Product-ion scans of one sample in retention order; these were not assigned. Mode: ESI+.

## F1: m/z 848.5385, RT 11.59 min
# +++ (50-100%)
779.5632; 780.5662
# ++ (10-50%)
781.5705; 846.6467; 495.2315; 226.9489; 805.7827
# + (0-10%)
480.5660; 131.0717; 823.2150; 845.5118; 831.3037; 271.0147; 559.4446; 832.3198; 200.9496; 311.2252; 740.8198; 158.9609; 427.3031; 716.8294; 795.3084; 467.2947; 789.1854; 498.3457; 795.0054; 579.4006; 683.4342

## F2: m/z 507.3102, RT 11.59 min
# +++ (50-100%)
437.2365; 504.3290; 505.5163; 301.1665; 505.4146; 505.3310; 226.2572; 433.2466; 412.7618; 476.5038
# ++ (10-50%)
347.1496; 263.1292; 299.2157; 300.9730; 301.9901; 470.1732; 437.0677; 437.1426; 441.2986; 449.7833; 374.1741; 499.8307; 291.2240; 505.5550; 267.1394; 505.1891; 333.9425; 469.3449

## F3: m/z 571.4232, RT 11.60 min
# +++ (50-100%)
569.3114
# + (0-10%)
226.9486; 265.9651; 227.9517; 569.4102; 296.0908; 569.4772; 301.1722; 568.4627; 347.1605; 238.9041; 518.9977; 437.1648; 345.1683; 551.4841; 261.8696; 272.1987; 465.5193; 252.9892; 567.4426; 553.3178; 147.1184; 553.5519; 303.2329; 503.3163; 289.1421; 363.9386; 292.1952

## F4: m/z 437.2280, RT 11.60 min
# +++ (50-100%)
252.8799; 242.2752; 390.8528; 214.2600; 283.0891; 145.0544; 394.3882; 435.0975; 367.1884; 435.2282; 435.4297; 186.2173; 435.2809; 244.2620; 301.1711; 320.8643; 434.2551; 184.8865; 197.1978; 301.1293
# ++ (10-50%)
434.2878

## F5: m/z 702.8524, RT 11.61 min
# +++ (50-100%)
226.9518; 430.9138
# ++ (10-50%)
158.9649; 90.9765; 362.9269; 401.9399; 498.8974; 566.8858; 634.3998; 682.1218; 533.3419; 279.1913; 254.1047; 700.4946; 290.9691; 320.9166; 700.3419; 156.9881; 495.2357; 240.1393; 490.3491; 684.9630; 700.6133
# + (0-10%)
431.7454; 495.5724; 294.9446; 532.8502; 285.1254

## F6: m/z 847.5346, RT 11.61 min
# +++ (50-100%)
779.5638; 780.5661
# ++ (10-50%)
781.5753; 847.5458; 844.6163; 362.9184; 782.5715; 845.5270; 494.5450; 497.3119; 618.5162; 831.5612; 761.9982; 843.6233; 845.7809; 805.5507; 817.2636; 843.5124; 832.4801; 325.2201; 179.0761; 320.2359; 404.9324; 451.3842; 821.2000; 844.8445; 366.3460; 617.5157

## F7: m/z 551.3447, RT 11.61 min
# +++ (50-100%)
549.3349; 213.0786; 481.2609; 482.2631; 548.5663
# ++ (10-50%)
381.2798; 548.3540; 254.2888; 464.5064; 239.1072; 296.2552; 480.2517; 337.1324; 425.4904; 129.9870; 547.8025; 211.1654; 497.2841; 519.2788; 483.2762; 226.2481; 253.1855; 417.2296; 153.0554; 514.8165; 520.5949; 268.2953; 278.8650

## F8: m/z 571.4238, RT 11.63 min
# +++ (50-100%)
569.3135
# ++ (10-50%)
291.1910
# + (0-10%)
292.1953; 569.5142; 507.2491; 568.6106; 226.9538; 538.2856; 402.8785; 556.3295; 302.1804; 568.3773; 505.4212; 303.2317; 319.2467; 427.3319; 513.5802; 154.0593; 255.2865; 313.1982; 339.2372; 355.2245; 371.2271; 569.1130; 437.1501; 265.9674; 499.2703; 510.2928

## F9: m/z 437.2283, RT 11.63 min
# +++ (50-100%)
320.8676; 435.2939
# ++ (10-50%)
435.2199; 395.0114; 406.2211; 177.7948; 302.1700; 373.2354; 253.8771; 304.1036; 333.3209; 216.1372; 406.7147; 236.1313; 431.2991; 434.2256; 369.1898; 131.0604; 239.1504; 390.1530; 434.2714; 434.3715; 294.2103; 301.1743; 374.2721; 301.1154; 371.1597; 184.8891

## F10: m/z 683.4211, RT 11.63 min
# +++ (50-100%)
226.9549; 614.3517; 242.1608; 260.1591
# ++ (10-50%)
282.9821; 632.0712; 232.1752; 494.5639; 408.2132; 561.3716; 680.7817; 629.4620; 681.3649; 348.8687; 430.9355; 547.1322; 108.0807; 681.4450; 402.2515; 681.3256; 103.0767; 305.1492; 375.2067; 599.3215; 361.2328; 412.2363; 214.1171; 375.2375

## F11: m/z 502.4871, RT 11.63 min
# +++ (50-100%)
500.5193
# ++ (10-50%)
437.2332; 226.9500; 500.2560; 301.1848; 326.8735; 320.8667; 158.9669; 184.8930; 106.0644; 210.1198; 279.2746; 456.8430; 133.1007; 388.8474; 499.3904; 287.1523; 499.2112; 500.4094; 227.9553; 245.0996; 257.0768; 434.2056; 441.2345; 500.4539; 244.1284; 331.1044; 362.9211

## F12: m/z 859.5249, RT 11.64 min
# +++ (50-100%)
859.5377
# ++ (10-50%)
441.3017; 226.9520; 265.9534; 494.5652; 525.8261; 737.2272; 838.2330; 857.6406; 458.3758; 857.8347; 513.0255; 534.3447
# + (0-10%)
200.9750; 856.9022; 362.9163; 499.2258; 277.0340; 454.2772; 795.0110; 245.1712; 722.6228; 243.9495; 842.7915; 856.7042; 299.2088; 469.3105; 325.0480

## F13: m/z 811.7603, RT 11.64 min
# +++ (50-100%)
226.9496; 115.0786; 421.2766; 401.9345; 473.2640; 494.5570; 779.7590; 795.0223; 795.1682; 362.9276; 402.9784; 524.3712; 707.2062; 302.7134
# ++ (10-50%)
607.3929; 333.1610; 401.2980; 498.9032; 408.1087; 547.8680; 808.5472; 810.0086; 132.9859; 266.9703; 434.2927; 678.4365; 795.3141; 259.1488

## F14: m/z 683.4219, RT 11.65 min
# +++ (50-100%)
613.3427; 129.9838; 598.3456; 652.2042; 158.9642; 243.0908; 279.1825; 478.9748; 497.3287; 641.5940; 209.1227; 344.8948; 463.3192; 515.0877
# ++ (10-50%)
167.1910; 171.0632; 221.0809; 255.1497; 355.0642; 619.5393; 675.8520; 142.9432; 256.1649; 680.5895; 205.1583; 370.2690; 597.3273; 230.2111

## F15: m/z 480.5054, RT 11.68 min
# +++ (50-100%)
256.2625
# ++ (10-50%)
441.2956; 228.2330; 229.2418; 477.1610; 478.2887
# + (0-10%)
477.2445; 205.0797; 279.0351; 478.5299; 235.1627; 451.2744; 103.0727; 113.0148; 200.2008; 226.9522; 210.1284; 286.3080; 411.2242; 473.2552; 341.3555; 257.2638; 417.9944; 271.0703; 349.2776; 381.7113; 477.3513; 154.1186

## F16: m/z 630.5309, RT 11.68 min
# +++ (50-100%)
630.5399
# ++ (10-50%)
226.9516; 362.9263; 430.9106; 158.9629; 627.3788; 373.2867
# + (0-10%)
627.3441; 628.4923; 628.4442; 498.8949; 617.4355; 122.1013; 339.3030; 314.2733; 175.1455; 227.9567; 627.6505; 105.0706; 585.2689; 261.1455; 628.3829; 326.2404; 345.2201; 627.4848; 321.2412; 358.9817; 372.1901

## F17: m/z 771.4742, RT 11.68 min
# +++ (50-100%)
226.9517; 362.9251; 430.9109; 634.8778
# ++ (10-50%)
769.7664; 158.9637; 566.8893; 769.2641; 498.8990; 769.0082; 769.5226; 769.4747; 752.9601; 758.4945; 758.2551; 190.1160; 649.3405; 710.5392; 439.2758; 750.6735; 490.3184; 215.1259; 632.1725; 707.4707; 753.8725; 757.2996; 769.6960; 375.0832

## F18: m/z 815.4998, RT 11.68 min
# +++ (50-100%)
815.5114
# ++ (10-50%)
369.9013; 779.9811; 526.3464; 243.1528; 390.2983; 795.3026; 798.5333; 794.7851; 598.9072; 662.9526; 201.1245; 745.7737
# + (0-10%)
285.1893; 636.4168; 193.0830; 317.1874; 727.7358; 753.4991; 407.2445; 238.2186; 271.2309; 620.5750; 747.3073; 813.4509; 813.5532; 745.5781; 499.3324

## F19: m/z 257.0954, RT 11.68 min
# +++ (50-100%)
255.1549; 255.0861; 184.1724; 100.0799; 186.1247; 189.0844

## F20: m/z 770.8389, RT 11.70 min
# +++ (50-100%)
769.2600; 226.9514; 634.8760; 498.8981
# ++ (10-50%)
430.9198; 769.0164; 566.8817; 362.9285; 702.8681; 758.7396; 758.2552; 768.5086; 499.9044; 732.7348; 630.5486; 732.4765; 757.9949; 339.1365; 703.8768; 631.5450; 757.9105; 767.5103; 294.9368; 469.9157; 706.0259; 768.2871; 605.8917; 753.9048

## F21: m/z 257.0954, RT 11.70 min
# +++ (50-100%)
105.0705; 187.0901; 124.9048; 189.1155; 176.9491; 209.9206; 171.9388; 189.8772; 189.1593; 119.0819; 187.0602; 240.1176

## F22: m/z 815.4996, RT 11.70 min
# +++ (50-100%)
815.5106
# ++ (10-50%)
226.9526; 494.5613; 430.9090; 813.4842; 746.4040; 324.7034; 761.7673; 795.4987; 407.2925; 158.9617; 270.2876; 297.1740; 768.7928; 794.9991
# + (0-10%)
265.1391; 272.2577; 686.1249; 795.2798; 806.1663; 707.8727; 751.2404; 207.1185; 248.2095; 354.2721; 188.9924; 743.4109; 306.1894

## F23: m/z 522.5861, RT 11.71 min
# +++ (50-100%)
480.5130
# ++ (10-50%)
481.5134
# + (0-10%)
455.3125; 184.8888; 388.8482; 478.5302; 123.0830; 204.9017; 202.0796; 485.2806; 464.5320; 437.5003; 473.2718; 256.2678; 439.1599; 270.3105; 284.2915; 520.3342; 439.3589; 122.0936; 228.2408; 389.1862; 298.1148; 457.2724; 519.2742; 214.1344; 139.0390; 165.0413

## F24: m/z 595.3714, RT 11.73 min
# +++ (50-100%)
595.3792
# ++ (10-50%)
226.9523; 525.2851; 362.9231; 492.5502
# + (0-10%)
526.2935; 592.8790; 592.4523; 593.4012; 268.2984; 592.6614; 592.6267; 281.2134; 525.3524; 458.9386; 550.5610; 179.0689; 456.8382; 550.4533; 322.2762; 454.3997; 93.0767; 282.3207; 549.5084; 133.0868; 247.1382; 111.9171; 184.8941

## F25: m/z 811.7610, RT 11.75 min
# +++ (50-100%)
270.9785; 226.9529; 265.9649; 741.8685; 430.9132; 655.2012; 799.9792; 809.4924; 537.9053; 794.5591; 795.7853; 356.0613; 474.5636; 453.5519; 511.7953; 722.4513; 605.8877; 723.5216; 791.7983; 167.1138; 197.9727; 480.3215; 504.7998; 705.1591; 804.8391; 807.2972; 808.5361; 158.9618

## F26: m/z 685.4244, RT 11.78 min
# +++ (50-100%)
683.4327
# ++ (10-50%)
226.9501; 122.0958
# + (0-10%)
664.4512; 362.9302; 181.7897; 557.2902; 667.1868; 257.1085; 272.1822; 108.0826; 410.7664; 513.1288; 670.2544; 147.1087; 662.4604; 306.1720; 681.4387; 303.1531; 682.3244; 683.6472; 205.2038; 189.0827; 409.2632; 411.9451; 323.3170; 349.2663; 171.0579

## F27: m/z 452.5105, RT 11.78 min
# +++ (50-100%)
189.1265; 217.1301; 442.4767; 368.1806; 379.1607; 450.7543; 448.3742; 242.2796; 413.2575; 335.2784; 366.1365; 274.1856; 228.2724; 258.1755

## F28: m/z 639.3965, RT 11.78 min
# +++ (50-100%)
569.3096; 570.3165; 437.1577; 430.9103; 169.0826
# ++ (10-50%)
494.5714; 362.9202; 159.0446; 90.9841; 333.9459; 129.9870; 607.4072; 202.9888; 209.1226; 254.2824; 409.2108; 162.1241; 353.1790; 473.3199; 637.4022; 265.9595; 322.3085; 371.1655; 228.9504; 573.3701; 158.9632; 391.1558; 472.4240

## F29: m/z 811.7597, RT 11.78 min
# +++ (50-100%)
226.9494; 795.5268; 758.2612; 362.9396; 265.9618; 494.5670; 512.7006; 547.3646; 158.9743; 566.6321
# ++ (10-50%)
187.1173; 336.2157; 794.7866; 809.5251; 200.9748; 789.2128; 808.8868; 265.9921; 664.4650; 769.5215; 795.0418; 794.5136; 545.3409; 150.1260; 239.9635; 472.9087; 644.8242; 663.4384

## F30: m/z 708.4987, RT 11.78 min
# +++ (50-100%)
708.5092; 495.2636; 663.4506; 551.3238; 664.4554
# ++ (10-50%)
439.2011; 639.4138; 158.9672; 680.4645; 226.9499; 608.4130; 666.4597; 348.2553; 642.4019; 496.2658; 607.4001; 704.4984; 706.4597; 94.0663; 308.1079; 704.9792; 699.4413; 402.9541; 504.9294; 553.3351; 696.2131
# + (0-10%)
261.1840; 495.3375

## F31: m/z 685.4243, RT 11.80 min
# +++ (50-100%)
683.4331
# ++ (10-50%)
226.9522
# + (0-10%)
683.5571; 379.9077; 494.5667; 157.1057; 683.6149; 594.0749; 670.9406; 682.5660; 524.2931; 607.3970; 666.4598; 271.0930; 430.9120; 540.8553; 683.3605; 387.9179; 395.2522; 638.4362; 237.1536; 682.1941; 413.2547; 447.9166; 280.9698; 446.7950; 552.3253

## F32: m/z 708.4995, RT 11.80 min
# +++ (50-100%)
495.2648; 663.4522; 551.3265
# ++ (10-50%)
496.2660; 607.3894; 664.4531; 439.2037; 226.9518; 552.3294; 440.2061; 608.3948; 665.4525; 497.2711; 553.3279
# + (0-10%)
706.1383; 441.1945; 706.4897; 639.3973; 383.1288; 208.1336; 704.8414; 239.9603; 705.8068; 659.7120; 698.6253; 690.9449; 147.1207; 328.0724

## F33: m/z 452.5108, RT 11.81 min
# +++ (50-100%)
226.9460; 351.1284; 232.0930; 422.2325; 257.0733; 228.2672; 384.2076; 413.2669; 393.2050; 165.2023; 242.2750; 315.1522; 408.3293

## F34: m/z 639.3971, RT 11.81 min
# +++ (50-100%)
639.4062
# ++ (10-50%)
569.3157; 375.2000
# + (0-10%)
265.9545; 281.2467; 637.3497; 226.9516; 570.3203; 243.1215; 637.4449; 158.9630; 173.0837; 254.1394; 635.4448; 334.2659; 301.1740; 445.8783; 165.0080; 284.2655; 297.1155; 387.1665; 405.1703; 129.9950; 372.3395; 379.1992; 617.9296; 626.3989; 227.9515

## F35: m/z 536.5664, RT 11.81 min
# +++ (50-100%)
129.9860; 226.9494
# ++ (10-50%)
534.5673; 533.4692; 265.9666; 284.2966; 235.1472; 332.2494; 136.1162; 449.2315; 165.0208; 256.2625; 404.9099; 292.9584; 453.7895; 533.5577; 533.7369; 275.8159; 335.2892; 420.7942; 224.9744; 285.2966; 402.9459; 452.1454; 269.0716; 454.7816; 520.5716; 158.9667

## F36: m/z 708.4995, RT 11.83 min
# +++ (50-100%)
495.2654; 663.4521; 551.3284
# ++ (10-50%)
664.4568; 496.2678; 607.3883; 439.2032; 552.3300; 665.4583; 608.3940
# + (0-10%)
497.2709; 383.1385; 440.2089

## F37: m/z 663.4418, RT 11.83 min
# +++ (50-100%)
495.2672
# ++ (10-50%)
439.2054; 607.3915; 496.2669; 551.3292; 383.1425; 440.2012; 608.3869; 362.9256
# + (0-10%)
497.2726; 563.8779; 553.3464; 431.9230; 609.3890; 226.9538; 661.4874; 535.3660; 403.7414; 244.1685; 552.3298; 433.3264; 268.1224; 509.3620; 327.0768; 430.9123; 186.9648; 585.3848; 375.2063

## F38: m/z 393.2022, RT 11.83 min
# +++ (50-100%)
228.2341; 149.0244; 158.9642; 226.9555; 266.1803; 390.1801; 111.0828; 191.1876; 362.1902; 391.1909

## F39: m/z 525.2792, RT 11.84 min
# +++ (50-100%)
480.5167; 481.5103; 522.5883
# ++ (10-50%)
320.8601; 523.6003; 388.8585; 189.0526; 441.2591; 136.1163; 210.1225; 340.3681; 455.7499; 321.9084; 390.9707; 457.2702; 422.2367; 325.0656; 523.3046; 159.9670; 228.2402; 312.3284; 270.2842; 282.3268; 184.8874; 370.0044; 429.3705; 476.9597; 149.0268

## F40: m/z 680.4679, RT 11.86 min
# +++ (50-100%)
663.4535; 495.2650; 664.4551
# ++ (10-50%)
551.3287; 496.2715; 439.2047; 497.2725; 440.2081
# + (0-10%)
552.3323; 607.3893; 608.4009; 665.4601; 383.1366; 677.4022

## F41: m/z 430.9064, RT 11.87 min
# +++ (50-100%)
226.9527
# ++ (10-50%)
429.3182; 158.9663
# + (0-10%)
429.3497; 227.9588; 429.1639; 287.1161; 377.3264; 227.0002; 219.0615; 287.1524; 228.9657; 265.9665; 428.2336; 311.2991; 428.2954; 294.9278; 252.8755; 302.1459; 415.2542; 362.9638; 429.2823; 364.9801

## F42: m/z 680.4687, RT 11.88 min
# +++ (50-100%)
663.4537; 495.2669
# ++ (10-50%)
664.4553; 496.2699; 439.2010; 551.3279; 552.3283; 607.3906; 440.2066; 497.2701; 665.4574
# + (0-10%)
608.3935; 383.1384; 226.9514; 677.4843; 573.3611; 384.1451; 399.2992; 613.3322; 678.4639; 158.9627; 678.5013

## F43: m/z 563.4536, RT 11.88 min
# +++ (50-100%)
362.9278; 561.3971; 226.9513; 430.9126
# ++ (10-50%)
561.5126; 158.9628; 294.9412; 561.3245; 293.2201; 284.2904; 235.2148; 268.1685; 109.1032; 122.1025; 209.1056; 492.4453; 560.4574; 483.5421; 458.9684; 359.9367; 511.5617; 547.3240; 296.3240; 560.3777; 561.7775; 352.8055; 532.0332; 282.3063

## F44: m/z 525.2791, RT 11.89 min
# +++ (50-100%)
525.2845
# ++ (10-50%)
522.6012; 523.5897
# + (0-10%)
523.2596; 522.5612; 481.5168; 480.5174; 167.1294; 480.5575; 312.3113; 254.3017; 331.2820; 523.3403; 263.3050; 270.3138; 388.8569; 184.8944; 226.9420; 261.1263; 270.2748; 341.1793; 393.0559; 480.7064; 276.1569; 329.1590; 479.3018; 499.3328; 523.6652

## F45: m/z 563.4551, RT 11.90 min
# +++ (50-100%)
561.3944; 362.9248; 430.9141; 226.9506
# ++ (10-50%)
561.3231; 294.9359; 560.5200; 158.9653; 510.5645; 165.0236; 282.3200; 90.9766; 282.2762; 293.9272; 521.5814; 235.1319; 546.4808; 284.2995; 242.2848; 561.5283; 522.6000; 284.3297; 292.2202; 360.1708; 450.4718; 494.9306; 552.0643; 203.1422

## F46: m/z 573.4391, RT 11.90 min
# +++ (50-100%)
573.4471
# ++ (10-50%)
293.2088; 570.3215
# + (0-10%)
571.4277; 571.3188; 437.2428; 294.2145; 570.9855; 132.9860; 230.1384; 485.1979; 558.3862; 441.2974; 570.4136; 571.5461; 289.1153; 542.4080; 571.3848; 523.4595; 417.2992; 475.2710; 303.2277; 207.1041; 532.6072; 213.1630; 507.8053; 569.3121; 234.9005

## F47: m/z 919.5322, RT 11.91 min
# +++ (50-100%)
257.1011
# ++ (10-50%)
258.1024; 259.0829; 261.1298; 226.9505; 257.1367
# + (0-10%)
430.9153; 917.5778; 896.9429; 265.1232; 916.5933; 894.2863; 813.5361; 164.9188; 263.0500; 853.5674; 259.2226; 260.2394; 546.2808; 605.9323; 900.8156; 187.0522; 551.4893; 685.4349; 902.5129; 261.0970; 720.3885; 260.0802

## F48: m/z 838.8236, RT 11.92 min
# +++ (50-100%)
226.9503; 173.0786; 702.8630
# ++ (10-50%)
566.8857; 634.8745; 771.4856; 265.9603; 772.5020; 294.9405; 498.8969; 430.9184; 439.2838; 362.9291; 431.9139; 685.4238; 701.4008; 593.3962; 423.3253; 564.4956; 813.8789; 176.1332; 440.9456; 460.9784; 579.8554; 783.7817; 557.8170; 813.5237; 168.1109

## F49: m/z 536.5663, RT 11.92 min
# +++ (50-100%)
284.2907; 158.9617; 534.5593; 362.9266; 265.9633; 533.5598
# ++ (10-50%)
226.9483; 256.2666; 199.0298; 282.3203; 263.2616; 354.3694; 221.9783; 470.2937; 521.4579; 330.1595; 533.4291; 534.8478; 235.1229; 195.1182; 494.3678; 165.0080; 517.4887; 216.9161; 240.2934; 278.2409; 494.5242; 476.4818

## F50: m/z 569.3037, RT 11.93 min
# +++ (50-100%)
362.9275; 226.9520
# ++ (10-50%)
158.9637; 294.9418; 265.9591; 566.6199; 567.3119; 520.5811; 282.3118; 567.6244; 90.9784; 227.9565; 294.9069; 565.4690; 566.4865; 264.2745; 430.9199; 536.5825; 209.1543; 283.2632; 228.9534; 232.0385; 400.1343; 163.0021; 522.5656; 327.0315; 431.9118; 501.2285

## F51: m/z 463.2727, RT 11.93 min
# +++ (50-100%)
226.9500
# ++ (10-50%)
393.2109; 293.1834; 461.1707; 227.9576; 120.9833; 461.0767; 377.0939; 415.1775; 285.9796; 351.1584; 393.2606; 438.3499; 460.7911; 384.9689; 452.2895; 184.1088; 217.0978; 244.1095; 393.3119; 304.3429; 158.9668; 373.2120; 276.1632; 243.1247; 394.2148; 461.2674; 326.8706

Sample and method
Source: Cyanobacteria
Instrument: maXis
Preparation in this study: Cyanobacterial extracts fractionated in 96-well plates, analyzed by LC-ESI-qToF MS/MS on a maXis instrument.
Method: LC-ESI-qToF MS/MS, maXis
Project: Cyanobacteria
